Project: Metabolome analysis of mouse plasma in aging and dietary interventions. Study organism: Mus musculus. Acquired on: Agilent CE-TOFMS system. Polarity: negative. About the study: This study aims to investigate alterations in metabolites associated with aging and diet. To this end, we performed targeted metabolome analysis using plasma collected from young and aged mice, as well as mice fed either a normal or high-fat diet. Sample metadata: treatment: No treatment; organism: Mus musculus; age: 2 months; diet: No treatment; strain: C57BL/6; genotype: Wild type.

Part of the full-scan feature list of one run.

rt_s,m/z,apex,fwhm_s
1486,134.047,2.5e3,5
1486,294.987,2.5e3,4
1486,152.058,1.5e3,162
1486,61.271,2.1e3,5
1486,118.805,1.6e3,4
1487,124.039,1.4e3,5
1488,60.346,4.8e3,5
1488,144.990,2.4e3,7
1488,121.380,1.9e3,7
1488,61.929,1.3e3,6
1489,120.331,5.0e3,5
1489,92.224,4.1e3,5
1489,120.804,2.6e3,4
1489,61.144,2.6e3,5
1489,294.981,2.2e3,4
1489,77.022,1.7e3,11
1490,141.018,1.4e3,33
1491,64.991,1.3e3,9
1492,120.535,3.6e3,11
1492,194.993,2.8e3,4
1492,61.335,2.0e3,8
1492,121.630,1.5e3,5
1493,60.781,2.9e3,6
1493,118.463,1.8e3,3
1493,118.932,1.7e3,15
1493,61.677,1.5e3,5
1493,344.982,1.3e3,15
1494,92.341,2.9e3,5
1494,180.080,1.9e3,57
1494,58.882,4.0e3,5
1495,61.819,1.4e3,6
1496,92.190,4.9e3,6
1496,92.291,3.5e3,5
1496,118.983,1.7e3,7
1496,72.995,1.5e3,164
1496,60.446,4.2e3,5
1496,344.976,1.4e3,13
1497,60.590,3.5e3,5
1497,61.778,1.5e3,4
1498,61.089,3.3e3,5
1498,60.753,3.0e3,13
1498,92.531,2.0e3,5
1500,58.882,3.9e3,5
1500,124.040,1.6e3,13
1500,121.656,1.5e3,6
1502,61.244,2.2e3,14
1502,124.034,1.5e3,7
1502,60.726,3.2e3,6
1502,61.326,2.0e3,9
1503,60.161,6.8e3,6
1503,194.983,2.8e3,9
1503,61.938,1.4e3,6
1504,62.066,1.3e3,7
1505,60.166,6.8e3,8
1505,60.545,3.7e3,11
1505,121.483,1.6e3,7
1505,77.022,1.5e3,3
1506,144.990,2.6e3,7
1506,118.311,2.1e3,11
1506,121.688,1.5e3,5
1506,682.025,1.4e3,19
1506,92.291,3.5e3,9
1506,61.682,1.4e3,3
1507,61.518,1.7e3,6
1507,118.065,1.7e3,6
1507,106.021,1.7e3,15
1508,120.184,6.9e3,8
1508,60.184,6.7e3,9
1508,344.977,1.5e3,9
1508,120.830,2.7e3,4
1508,61.490,1.8e3,9
1509,94.993,1.9e3,5
1509,62.130,1.3e3,5
1510,60.265,5.4e3,6
1510,92.313,3.3e3,9
1510,150.047,1.5e3,43
1510,61.700,1.6e3,9
1511,194.988,3.1e3,36
1511,61.467,1.8e3,3
1511,61.746,1.5e3,6
1512,294.981,2.1e3,5
1512,121.175,2.3e3,5
1512,118.103,1.8e3,7
1512,61.522,1.7e3,6
1513,58.650,4.0e3,5
1513,75.980,2.3e3,69
1513,94.996,1.6e3,5
1514,60.283,5.3e3,7
1514,58.941,4.6e3,12
1514,118.932,1.6e3,6
1514,65.999,1.4e3,19
1516,123.993,1.8e3,8
1516,121.900,1.3e3,6
1516,120.651,3.2e3,7
1516,61.463,1.7e3,6
1516,72.997,1.3e3,7
1518,144.995,2.4e3,13
1518,118.881,1.6e3,7
1518,60.690,3.1e3,6
1520,94.991,1.7e3,9
1520,60.147,7.2e3,7
1520,92.224,4.4e3,13
1521,120.344,4.7e3,5
1521,121.604,1.7e3,6
1521,92.648,1.7e3,5
1522,120.894,2.6e3,7
1522,61.645,1.6e3,13
1523,344.983,1.3e3,8
1524,121.175,2.3e3,8
1524,106.024,1.8e3,23
1524,119.987,6.1e3,5
1524,120.574,3.7e3,7
1524,682.025,1.4e3,22
1525,60.491,4.1e3,10
1525,118.577,2.0e3,5
1525,118.495,1.9e3,3
1525,118.983,1.7e3,7
1526,58.776,4.1e3,5
1526,61.390,1.9e3,4
1527,120.938,2.5e3,6
1528,60.822,2.8e3,5
1528,118.147,2.0e3,9
1528,120.370,4.5e3,7
1528,61.135,2.5e3,5
1528,118.958,1.7e3,9
1530,121.232,2.2e3,5
1530,106.021,1.6e3,5
1532,120.683,3.1e3,4
1532,120.778,2.8e3,8
1532,344.976,1.7e3,31
1533,60.872,2.7e3,7
1533,106.024,1.8e3,8
1534,92.190,4.9e3,5
1534,120.561,3.5e3,7
1534,92.335,3.1e3,3
1534,121.303,2.0e3,4
1534,61.381,2.0e3,5
1534,61.691,1.5e3,4
1534,65.999,1.5e3,22
1534,120.491,4.1e3,12
1534,60.704,3.1e3,3
1534,91.036,2.0e3,7
1534,77.022,1.7e3,12
1535,194.983,3.2e3,7
1535,62.024,2.2e3,10
1535,72.995,1.6e3,66
1536,120.280,5.2e3,6
1536,62.103,1.3e3,5
1536,61.335,1.9e3,5
1537,92.223,4.1e3,10
1537,118.564,1.8e3,7
1537,150.047,1.4e3,23
1538,118.235,2.0e3,5
1538,118.830,1.6e3,5
1538,61.737,1.5e3,7
1539,118.413,1.9e3,3
1539,118.058,1.8e3,7
1540,60.419,4.6e3,7
1540,92.218,4.4e3,8
1540,124.034,1.6e3,18
1540,61.933,1.4e3,9
1541,61.089,3.0e3,7
1542,92.246,4.1e3,5
1542,92.631,1.6e3,8
1542,682.028,1.3e3,10
1542,58.784,4.2e3,6
1542,61.263,2.2e3,6
1543,120.919,2.4e3,10
1543,123.989,1.9e3,7
1543,121.720,1.4e3,5
1543,92.716,1.4e3,7
1544,119.942,7.0e3,6
1544,120.242,5.6e3,7
1544,60.166,6.9e3,26
1544,119.987,6.2e3,6
1545,118.103,1.9e3,5
1545,61.518,1.6e3,7
1546,58.766,4.1e3,5
1546,106.024,1.8e3,16
1548,60.473,4.2e3,8
1549,92.291,3.5e3,5
1549,61.755,1.5e3,5
1549,65.997,1.4e3,13
1549,124.039,1.4e3,6
1550,120.172,7.1e3,5
1550,120.702,3.0e3,4
1551,60.184,6.6e3,15
1551,118.090,2.0e3,6
1551,94.991,1.8e3,49
1552,60.491,4.2e3,3
1552,92.458,2.2e3,5
1552,118.704,1.8e3,4
1552,61.581,1.6e3,13
1552,61.837,1.4e3,3
1553,120.325,5.0e3,5
1553,60.464,4.1e3,7
1553,121.540,1.7e3,3
1553,61.819,1.5e3,5
1553,61.883,1.5e3,8
1553,121.842,1.4e3,8
